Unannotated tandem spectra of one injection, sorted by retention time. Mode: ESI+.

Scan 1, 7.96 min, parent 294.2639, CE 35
[173.110, 2]
[204.026, 3]
[248.980, 100]
[275.940, 3]

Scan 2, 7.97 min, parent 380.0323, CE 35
[311.936, 100]

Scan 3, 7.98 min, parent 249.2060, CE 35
[101.058, 6]
[114.974, 33]
[117.049, 13]
[173.038, 100]
[175.043, 8]
[203.151, 2]
[231.045, 8]
[232.127, 2]

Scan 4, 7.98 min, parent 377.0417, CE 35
[308.003, 32]
[308.990, 100]

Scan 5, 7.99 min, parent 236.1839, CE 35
[86.098, 100]
[87.111, 60]
[166.148, 3]

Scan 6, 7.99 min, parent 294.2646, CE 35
[204.008, 4]
[247.067, 2]
[248.126, 10]
[249.062, 100]
[276.067, 3]

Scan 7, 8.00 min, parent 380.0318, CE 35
[311.906, 100]

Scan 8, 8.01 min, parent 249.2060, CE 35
[101.121, 6]
[115.080, 33]
[173.059, 100]
[175.125, 9]
[203.130, 2]
[230.982, 9]
[232.153, 3]

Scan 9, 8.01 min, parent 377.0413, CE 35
[307.979, 32]
[308.995, 100]

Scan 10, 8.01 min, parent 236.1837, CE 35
[86.106, 100]
[166.096, 3]

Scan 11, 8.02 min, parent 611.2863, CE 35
[195.042, 15]
[367.310, 12]
[397.249, 34]
[398.229, 58]
[399.266, 86]
[438.250, 11]
[448.202, 15]
[449.189, 57]
[450.217, 100]
[579.234, 40]

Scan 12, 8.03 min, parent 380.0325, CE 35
[311.954, 100]

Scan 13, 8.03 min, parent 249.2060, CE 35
[101.110, 8]
[115.024, 34]
[117.151, 12]
[172.981, 100]
[174.969, 7]
[189.137, 2]
[191.177, 2]
[203.149, 5]
[231.063, 9]
[232.068, 3]

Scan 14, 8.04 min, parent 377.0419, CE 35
[307.979, 33]
[308.955, 100]

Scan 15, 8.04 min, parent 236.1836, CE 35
[86.117, 100]
[87.115, 54]
[166.188, 4]

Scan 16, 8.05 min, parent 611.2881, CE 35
[195.080, 13]
[196.096, 11]
[397.238, 31]
[398.223, 59]
[399.230, 82]
[438.193, 15]
[448.301, 20]
[449.248, 59]
[450.247, 100]
[579.326, 41]

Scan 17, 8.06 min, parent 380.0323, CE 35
[311.906, 100]

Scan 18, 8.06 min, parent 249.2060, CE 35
[101.069, 7]
[115.038, 29]
[117.119, 12]
[173.001, 100]
[175.049, 9]
[203.098, 2]
[231.004, 8]
[231.874, 2]

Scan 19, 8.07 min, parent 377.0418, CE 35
[307.979, 30]
[308.968, 100]

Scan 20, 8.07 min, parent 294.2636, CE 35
[173.223, 2]
[204.071, 4]
[247.997, 13]
[249.126, 100]
[276.059, 3]

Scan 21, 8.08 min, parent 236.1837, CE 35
[80.997, 5]
[82.066, 5]
[166.088, 100]
[169.105, 9]
[172.871, 16]
[180.076, 22]
[190.140, 21]
[208.111, 13]
[213.106, 10]
[218.056, 22]

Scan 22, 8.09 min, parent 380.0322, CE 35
[311.940, 100]

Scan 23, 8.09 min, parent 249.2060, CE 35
[101.093, 7]
[115.014, 36]
[117.117, 16]
[173.002, 100]
[175.043, 8]
[203.060, 2]
[231.020, 11]

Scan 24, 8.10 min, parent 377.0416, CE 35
[307.974, 32]
[308.986, 100]

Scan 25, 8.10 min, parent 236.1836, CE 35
[82.114, 13]
[159.008, 8]
[166.054, 100]
[167.071, 8]
[176.016, 9]
[178.116, 17]
[190.015, 16]
[194.981, 8]
[208.047, 26]
[218.189, 40]

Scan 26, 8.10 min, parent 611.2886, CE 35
[194.970, 11]
[196.215, 12]
[397.187, 28]
[398.219, 60]
[399.193, 94]
[438.276, 16]
[448.204, 16]
[449.182, 60]
[450.223, 100]
[579.284, 43]

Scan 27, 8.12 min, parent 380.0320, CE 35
[311.962, 100]

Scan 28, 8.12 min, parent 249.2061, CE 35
[115.036, 32]
[117.112, 13]
[133.075, 2]
[173.032, 100]
[175.088, 9]
[231.029, 7]

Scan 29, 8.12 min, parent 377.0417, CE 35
[308.044, 33]
[308.974, 100]

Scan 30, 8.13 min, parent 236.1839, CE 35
[86.114, 100]
[166.198, 4]

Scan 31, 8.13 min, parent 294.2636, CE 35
[204.077, 6]
[247.059, 2]
[248.211, 20]
[249.074, 100]
[276.127, 2]

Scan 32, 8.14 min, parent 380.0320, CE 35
[311.948, 100]

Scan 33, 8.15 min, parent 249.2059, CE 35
[115.120, 31]
[117.111, 11]
[173.045, 100]
[174.903, 10]
[203.056, 2]
[231.091, 9]

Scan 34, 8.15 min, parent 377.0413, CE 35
[308.028, 31]
[309.019, 100]

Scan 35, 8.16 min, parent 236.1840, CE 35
[86.109, 100]
[87.111, 61]
[166.185, 5]

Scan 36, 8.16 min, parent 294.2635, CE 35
[204.044, 6]
[247.998, 12]
[249.115, 100]
[275.891, 3]

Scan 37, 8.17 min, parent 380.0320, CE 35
[311.913, 100]

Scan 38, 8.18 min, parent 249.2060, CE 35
[101.139, 6]
[115.028, 32]
[117.147, 13]
[173.106, 100]
[174.953, 8]
[203.198, 2]
[231.037, 9]

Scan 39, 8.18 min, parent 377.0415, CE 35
[308.001, 30]
[308.963, 100]

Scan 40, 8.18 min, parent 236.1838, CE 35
[86.119, 100]
[87.110, 58]
[166.214, 2]

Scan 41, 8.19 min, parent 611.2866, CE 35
[195.099, 14]
[367.307, 9]
[397.258, 25]
[398.276, 52]
[399.323, 72]
[438.222, 10]
[448.240, 22]
[449.241, 54]
[450.202, 100]
[579.239, 38]

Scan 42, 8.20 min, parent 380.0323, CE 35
[311.948, 100]

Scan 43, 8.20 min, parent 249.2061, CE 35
[101.058, 6]
[114.987, 29]
[117.091, 12]
[173.052, 100]
[175.017, 7]
[203.098, 3]
[230.973, 7]

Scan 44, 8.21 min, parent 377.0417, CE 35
[307.965, 32]
[308.953, 100]

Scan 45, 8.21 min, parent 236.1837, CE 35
[86.107, 100]
[87.088, 63]
[166.137, 3]

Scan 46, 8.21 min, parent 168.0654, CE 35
[72.085, 16]
[109.099, 29]
[117.151, 14]
[123.890, 6]
[127.094, 26]
[140.176, 12]
[145.118, 100]
[150.170, 50]
[153.867, 13]
[159.193, 13]

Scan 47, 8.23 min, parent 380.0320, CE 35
[311.927, 100]

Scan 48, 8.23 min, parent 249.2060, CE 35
[101.096, 6]
[117.123, 11]
[173.051, 100]
[175.015, 8]
[231.127, 10]

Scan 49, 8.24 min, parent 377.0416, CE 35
[307.981, 30]
[308.983, 100]

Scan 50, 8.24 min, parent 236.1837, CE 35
[166.122, 100]
[169.134, 29]
[174.174, 6]
[176.209, 16]
[178.077, 20]
[190.117, 11]
[208.105, 23]
[212.812, 10]
[218.124, 44]
[219.124, 6]

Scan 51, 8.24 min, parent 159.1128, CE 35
[97.034, 29]
[99.057, 5]
[107.116, 6]
[112.992, 6]
[115.155, 14]
[117.152, 34]
[118.095, 16]
[131.157, 21]
[141.027, 100]
[142.133, 4]

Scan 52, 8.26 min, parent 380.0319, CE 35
[311.979, 100]

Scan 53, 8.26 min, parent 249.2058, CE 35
[101.138, 8]
[117.149, 13]
[173.026, 100]
[175.121, 7]
[231.080, 8]

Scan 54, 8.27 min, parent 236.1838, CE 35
[86.100, 100]
[87.103, 52]
[166.091, 4]

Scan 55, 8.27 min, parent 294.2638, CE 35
[173.069, 2]
[248.087, 7]
[249.070, 100]

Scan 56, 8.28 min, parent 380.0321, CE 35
[311.934, 100]

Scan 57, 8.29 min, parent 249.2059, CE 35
[101.037, 6]
[115.025, 33]
[173.002, 100]
[175.056, 8]
[203.151, 3]
[231.081, 7]

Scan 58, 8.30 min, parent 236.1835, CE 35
[86.084, 100]
[166.182, 4]
[208.082, 2]

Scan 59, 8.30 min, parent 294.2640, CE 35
[173.039, 3]
[204.045, 2]
[248.988, 100]

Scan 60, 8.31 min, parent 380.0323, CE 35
[311.936, 100]

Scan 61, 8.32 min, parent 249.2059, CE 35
[101.084, 5]
[115.066, 35]
[117.085, 11]
[173.028, 100]
[175.075, 7]
[189.144, 2]
[203.066, 2]
[230.994, 9]

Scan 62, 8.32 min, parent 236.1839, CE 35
[87.111, 100]
[166.161, 6]
[176.048, 2]
[190.036, 2]
[208.033, 3]
[217.974, 2]

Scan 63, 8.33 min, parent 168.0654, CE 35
[72.094, 15]
[109.149, 19]
[122.141, 6]
[127.021, 24]
[131.980, 7]
[140.158, 10]
[145.000, 100]
[145.991, 7]
[150.035, 39]
[151.031, 8]

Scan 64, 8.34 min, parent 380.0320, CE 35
[311.939, 100]

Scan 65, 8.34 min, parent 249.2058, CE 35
[101.041, 5]
[115.067, 32]
[117.102, 14]
[173.010, 100]
[175.030, 10]
[191.050, 2]
[203.088, 2]
[231.014, 10]

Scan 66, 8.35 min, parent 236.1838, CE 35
[86.118, 100]

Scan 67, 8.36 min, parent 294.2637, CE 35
[249.037, 100]

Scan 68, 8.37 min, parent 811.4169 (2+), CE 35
[666.143, 13]
[680.268, 52]
[681.048, 12]
[722.766, 15]
[736.785, 100]
[737.473, 38]
[788.306, 15]
[793.810, 11]
[1165.468, 22]
[1222.538, 9]

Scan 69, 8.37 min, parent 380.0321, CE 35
[311.909, 100]

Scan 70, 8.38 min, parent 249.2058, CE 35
[100.981, 6]
[115.054, 33]
[117.121, 13]
[173.062, 100]
[175.058, 7]
[203.182, 3]
[231.060, 7]

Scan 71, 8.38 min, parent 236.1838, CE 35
[86.104, 100]
[87.107, 58]

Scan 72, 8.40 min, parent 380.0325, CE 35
[311.918, 100]

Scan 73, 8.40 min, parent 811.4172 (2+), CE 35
[666.117, 10]
[680.365, 49]
[723.184, 13]
[736.935, 100]
[788.496, 19]
[793.628, 7]
[1066.435, 7]
[1164.597, 6]
[1165.528, 12]
[1222.575, 6]

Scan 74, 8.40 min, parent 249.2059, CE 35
[101.078, 6]
[115.070, 36]
[117.033, 14]
[173.025, 100]
[175.017, 7]
[231.019, 8]

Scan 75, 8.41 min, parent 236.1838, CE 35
[86.086, 100]
[166.119, 4]
[218.109, 2]

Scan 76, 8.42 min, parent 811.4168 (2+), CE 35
[666.248, 15]
[680.271, 48]
[681.067, 10]
[736.776, 100]
[737.456, 29]
[788.347, 15]
[793.713, 10]
[1164.591, 9]
[1165.569, 18]
[1222.546, 8]

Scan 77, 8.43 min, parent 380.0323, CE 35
[311.944, 100]

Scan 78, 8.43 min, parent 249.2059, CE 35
[101.031, 5]
[115.030, 34]
[116.985, 13]
[173.048, 100]
[175.065, 6]
[230.995, 8]

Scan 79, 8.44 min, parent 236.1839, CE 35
[86.095, 100]
[166.170, 3]

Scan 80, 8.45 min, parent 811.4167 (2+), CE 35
[666.232, 10]
[680.366, 49]
[722.973, 13]
[736.893, 100]
[788.557, 19]
[793.646, 10]
[1164.463, 8]
[1165.454, 15]
[1166.502, 6]
[1222.504, 7]

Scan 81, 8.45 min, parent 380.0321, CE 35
[311.943, 100]

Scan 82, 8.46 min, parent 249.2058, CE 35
[100.990, 7]
[115.084, 36]
[117.062, 17]
[173.133, 100]
[174.958, 9]
[189.130, 2]
[193.190, 2]
[203.164, 4]
[231.136, 11]

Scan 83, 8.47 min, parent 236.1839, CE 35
[150.988, 19]
[169.145, 26]
[176.169, 49]
[179.157, 37]
[180.178, 62]
[190.074, 100]
[208.033, 50]
[213.245, 22]
[218.061, 89]
[221.150, 22]

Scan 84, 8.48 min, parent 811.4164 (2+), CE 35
[666.233, 12]
[680.245, 44]
[681.009, 16]
[723.069, 14]
[736.443, 24]
[737.044, 100]
[788.428, 22]
[793.651, 9]
[1164.525, 10]
[1165.445, 16]

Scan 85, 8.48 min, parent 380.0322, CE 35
[311.925, 100]

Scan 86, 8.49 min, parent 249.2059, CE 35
[115.103, 35]
[117.149, 12]
[132.986, 2]
[173.028, 100]
[174.951, 7]
[231.073, 9]

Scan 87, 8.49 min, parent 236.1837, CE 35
[80.974, 8]
[151.113, 7]
[166.138, 100]
[176.223, 8]
[178.005, 18]
[179.216, 11]
[190.114, 20]
[208.036, 47]
[213.195, 8]
[218.007, 46]

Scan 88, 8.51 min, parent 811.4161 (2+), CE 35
[666.229, 11]
[680.196, 44]
[680.962, 15]
[722.806, 11]
[736.331, 10]
[736.977, 100]
[788.481, 20]
[793.714, 12]
[1164.711, 8]
[1165.537, 14]

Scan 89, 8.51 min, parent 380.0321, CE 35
[311.008, 3]
[311.960, 100]

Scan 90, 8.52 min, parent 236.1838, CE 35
[86.087, 100]
[87.121, 55]
[166.214, 3]

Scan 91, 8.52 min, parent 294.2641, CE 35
[173.038, 3]
[249.130, 100]

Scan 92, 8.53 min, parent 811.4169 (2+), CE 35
[666.211, 14]
[680.288, 61]
[681.059, 13]
[722.871, 11]
[736.761, 100]
[737.445, 33]
[788.509, 30]
[793.658, 14]
[1165.521, 21]
[1222.482, 10]

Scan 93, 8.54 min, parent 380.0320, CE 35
[311.956, 100]

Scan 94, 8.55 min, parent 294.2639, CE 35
[173.093, 2]
[249.048, 100]

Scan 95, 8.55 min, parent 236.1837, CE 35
[86.076, 100]
[87.111, 62]
[166.172, 3]

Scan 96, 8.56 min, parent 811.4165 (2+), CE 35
[666.266, 14]
[679.878, 14]
[680.523, 41]
[722.925, 17]
[736.769, 100]
[737.466, 27]
[788.472, 17]
[1066.437, 8]
[1164.462, 9]
[1165.545, 20]

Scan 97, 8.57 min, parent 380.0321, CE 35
[311.905, 100]

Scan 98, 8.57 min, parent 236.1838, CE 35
[166.075, 100]
[166.971, 9]
[176.017, 33]
[190.119, 48]
[191.108, 25]
[193.158, 8]
[200.941, 10]
[207.004, 10]
[208.141, 97]
[218.181, 55]

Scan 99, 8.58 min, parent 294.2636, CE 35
[173.088, 2]
[249.066, 100]
[276.128, 2]

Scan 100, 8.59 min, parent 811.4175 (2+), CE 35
[666.389, 16]
[680.526, 58]
[722.757, 12]
[736.748, 100]
[737.473, 30]
[788.365, 19]
[793.665, 13]
[1164.622, 9]
[1165.536, 18]
[1222.435, 9]

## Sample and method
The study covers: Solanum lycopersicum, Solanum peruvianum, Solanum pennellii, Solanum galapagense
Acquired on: LTQ-FT (Thermo Fisher Scientific)
Run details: organism: Solanum habrochaites; cultivar: LA1777; tissue: fruit
Dataset: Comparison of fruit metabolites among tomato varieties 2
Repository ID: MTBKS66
